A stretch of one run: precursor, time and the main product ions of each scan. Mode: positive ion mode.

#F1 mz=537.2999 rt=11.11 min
104.8592 7
125.0519 6
135.0397 6
149.0968 8
151.1450 6
181.0730 6
184.0739 6
239.1248 6
254.2904 6
264.2625 16
270.2665 9
282.2828 8
283.2936 6
296.8703 5
308.1769 8
311.2939 7
341.2944 7
356.7396 5
372.1336 5
382.2673 7
436.8534 7
441.2597 5
445.3783 7
464.4427 6
474.4558 6
507.0679 6
535.4566 6
537.2982 100

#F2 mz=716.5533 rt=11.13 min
184.0693 22
252.2632 20
253.2667 4
264.2633 100
265.2659 22
272.2516 4
282.2731 10
506.4837 7
518.4822 27
519.4857 10
520.4951 4
536.4933 12
537.4959 7
698.5436 5

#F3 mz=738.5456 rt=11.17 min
50.0145 3
124.9970 4
125.0977 3
133.0994 3
138.0538 4
146.9818 6
174.0938 3
184.0719 68
185.0743 6
204.0866 5
264.2680 4
279.2676 3
282.2754 4
400.2528 3
537.5260 4
556.5006 4
576.4935 3
597.4881 6
599.5027 3
602.5875 3
603.5402 3
622.6166 6
623.6216 3
681.4902 3
683.4951 5
735.5061 4
736.5172 3
738.5449 100

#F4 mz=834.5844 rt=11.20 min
146.9787 51
184.0702 100
185.0728 10
491.2455 3
629.5405 12
630.5427 4
649.5043 4
651.5222 36
652.5224 20
652.5867 4
653.5339 7
775.5129 27
776.5114 17
777.5207 6
834.5846 45

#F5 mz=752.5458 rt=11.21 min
91.0535 3
119.0836 4
184.0700 100
185.0737 11
186.0729 4
203.1753 7
204.1749 3
269.2195 3
294.3102 4
361.2679 27
362.2698 10
392.2850 8
611.5279 4
613.5452 6

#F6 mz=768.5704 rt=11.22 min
135.1149 3
146.9798 17
164.0049 5
164.1507 3
181.0789 3
184.0699 100
185.0738 7
203.1752 4
285.2719 3
332.2860 5
335.2502 4
337.2679 6
341.2977 6
389.2985 9
561.5090 4
563.5270 12
564.5424 3
585.5099 4
627.5242 16
628.5303 9
629.5433 32
630.5446 18
707.4907 5
709.5015 26
710.5054 9
711.5098 9
712.5233 3
768.5707 21

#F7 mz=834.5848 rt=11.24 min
109.0994 4
146.9796 43
184.0707 100
185.0724 9
629.5378 10
630.5418 5
649.5137 6
651.5221 39
652.5240 15
653.5317 5
775.5134 29
776.5176 10
777.5167 5
834.5862 49

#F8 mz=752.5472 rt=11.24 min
184.0699 100
185.0734 12
203.1765 4
294.3086 3
361.2682 19
362.2717 4
392.2845 8
611.5306 3
613.5461 5

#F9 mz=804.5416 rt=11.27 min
146.9789 12
184.0699 100
185.0733 8
222.0836 6
341.1152 4
550.3378 4
603.5231 5
625.5040 10
749.4999 7

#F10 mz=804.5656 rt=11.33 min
125.0023 4
146.9837 14
184.0756 100
185.0787 12
603.5438 7
621.5527 4
625.5256 12
749.5161 10

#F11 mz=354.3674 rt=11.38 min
74.0920 3
94.9235 3
102.0937 3
114.0887 3
145.1210 3
148.0840 6
158.1476 3
173.9188 3
180.1710 4
181.0847 3
184.0702 5
185.0728 3
195.0278 4
206.1440 3
209.9256 4
214.1166 3
228.2304 3
230.1401 5
231.9995 3
245.1108 3
255.1216 4
264.1612 3
264.2613 4
284.2899 47
285.2951 8
305.8206 3
329.3051 3
354.3678 100

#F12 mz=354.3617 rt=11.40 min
102.0891 4
102.1040 3
107.1253 2
109.0949 3
122.9676 2
124.0876 2
125.0021 2
152.9718 2
158.1488 3
172.1588 2
174.9807 2
184.0671 7
185.0702 2
214.2177 4
230.1316 4
243.8418 3
246.1847 2
254.1955 2
256.2586 3
264.8139 3
284.2856 40
284.3319 4
285.2868 14
286.2859 2
298.3087 2
312.3236 2
338.6972 3
354.3619 100

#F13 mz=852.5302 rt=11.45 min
146.9783 27
184.0687 100
185.0702 7
246.0814 3
647.4857 9
648.4866 5
669.4673 31
670.4726 13
671.4722 3
793.4563 21
794.4597 9
795.4597 3
852.5322 23

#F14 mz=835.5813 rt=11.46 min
124.9957 3
146.9772 19
184.0686 100
185.0713 17
186.0733 5
629.5395 4
651.5161 13
652.5171 9
653.5297 3
775.5036 12
776.5079 7
831.5460 4
832.5538 5
835.5833 8

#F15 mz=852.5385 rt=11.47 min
146.9788 26
184.0699 100
185.0733 8
246.0853 4
513.2252 3
647.4914 6
648.4880 7
669.4759 37
670.4772 14
671.4771 4
793.4619 28
794.4719 11
795.4819 3
850.6573 5
852.5376 30

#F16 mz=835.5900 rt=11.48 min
146.9797 20
184.0705 100
185.0728 26
186.0744 3
575.4940 3
629.5375 5
651.5225 16
652.5264 8
653.5352 4
775.5132 10
776.5168 9
835.5876 10

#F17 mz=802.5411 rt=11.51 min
146.9818 12
184.0742 100
185.0772 6
619.4728 12
620.4732 4
621.4812 3
743.4658 8
802.5418 7

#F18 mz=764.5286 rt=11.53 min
109.1034 3
123.1151 3
133.1025 3
135.1195 5
146.9815 8
149.1387 4
164.0101 3
184.0744 100
185.0775 12
186.0768 5
203.1807 6
263.2372 4
282.2811 5
300.2912 4
330.2773 3
337.2767 17
338.2803 5
339.2867 3
389.3068 4
578.5295 4
582.5505 7
600.5600 4
623.5082 26
624.5098 15
625.5189 7
627.5301 4
709.5176 5
761.5935 6

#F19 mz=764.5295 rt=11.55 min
121.1017 4
133.1031 3
135.1170 4
146.9814 5
161.1338 4
164.0088 4
184.0741 100
185.0770 14
203.1809 6
263.2384 3
264.2672 3
282.2796 8
300.2914 3
330.2793 4
337.2757 27
338.2757 6
361.2697 4
563.5439 3
582.5493 7
583.5531 5
600.5627 4
623.5069 43
624.5113 20
625.5195 9
627.5405 3
709.5157 7
761.6015 4

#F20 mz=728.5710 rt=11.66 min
95.0878 4
109.1027 4
121.1020 6
133.1018 5
135.1184 4
137.1394 3
149.1359 5
161.1342 3
184.0755 43
245.2346 3
263.2392 6
264.2713 4
294.3236 8
306.2796 3
307.3044 13
308.3116 4
337.2785 100
338.2823 20
339.2937 16
340.2983 5
390.2802 5
392.2972 16
393.3055 3
466.3374 4
587.5468 6
588.5505 3
589.5652 3

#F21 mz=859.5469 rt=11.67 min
95.0865 3
145.1025 4
155.0145 3
184.0758 100
185.0765 7
186.0808 4
189.1691 3
203.1866 3
239.2400 6
269.2296 5
283.0235 32
313.2786 28
314.2826 5
576.5239 3
599.5118 44
600.5176 22
601.5211 9
675.6433 6
857.5869 4

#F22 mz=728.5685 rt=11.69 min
121.1027 4
123.1183 3
133.1023 4
135.1178 3
137.1361 4
147.1193 3
163.1525 3
178.1673 4
184.0757 49
263.2390 6
294.3200 11
306.2812 5
307.3028 10
308.3049 5
337.2778 100
338.2816 30
339.2942 13
340.2938 6
390.2798 5
392.2980 22
393.3001 7
587.5522 8
589.5608 8
728.5727 7

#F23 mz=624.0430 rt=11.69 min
393.9762 3
477.9961 5
540.0132 13
558.0252 4
622.0395 100
624.0424 3

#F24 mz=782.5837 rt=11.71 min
125.0015 4
184.0778 100
185.0790 12
782.5816 13

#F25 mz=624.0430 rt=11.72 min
393.9746 4
477.9952 5
540.0140 14
558.0238 4
622.0383 100

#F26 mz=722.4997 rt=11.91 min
97.0628 4
104.1077 3
117.0678 3
119.0830 5
121.1007 5
124.9993 4
129.0530 3
131.0831 9
145.0992 4
184.0700 100
185.0737 11
201.1599 4
266.2796 3
328.2586 3
337.2719 6
359.2514 19
360.2516 16
361.2660 8
362.2656 4
364.2543 6
365.2559 5
420.2737 3
578.5126 5
579.5171 4
580.5218 3
581.4852 5
583.4986 5
720.5713 9

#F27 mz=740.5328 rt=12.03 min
95.0879 3
105.0711 3
119.0868 4
133.1026 3
184.0752 17
203.1816 10
239.2404 7
282.2826 3
313.2777 47
314.2797 11
330.2835 6
367.2886 5
599.5110 100
600.5140 37
601.5174 9
603.5419 10

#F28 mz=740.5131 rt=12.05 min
95.0833 3
119.0835 4
133.0995 4
184.0704 11
203.1762 7
239.2328 6
313.2693 54
314.2724 8
330.2744 7
361.2675 4
367.2781 4
599.4955 100
600.4982 38
601.5010 9
603.5262 6

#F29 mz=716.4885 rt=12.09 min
95.0811 4
109.0949 4
121.0959 3
137.1258 3
184.0640 4
239.2248 10
263.2232 5
306.2644 7
313.2567 6
337.2565 5
575.4761 100
576.4790 43
577.4828 12

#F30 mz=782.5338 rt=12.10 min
124.9936 17
184.0675 100
185.0668 47
186.0676 6
496.3136 3
782.5303 26

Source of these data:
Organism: Homo sapiens
Acquired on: maXis
Material: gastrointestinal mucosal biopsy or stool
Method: organic extract, maXis
Project: Human dataset
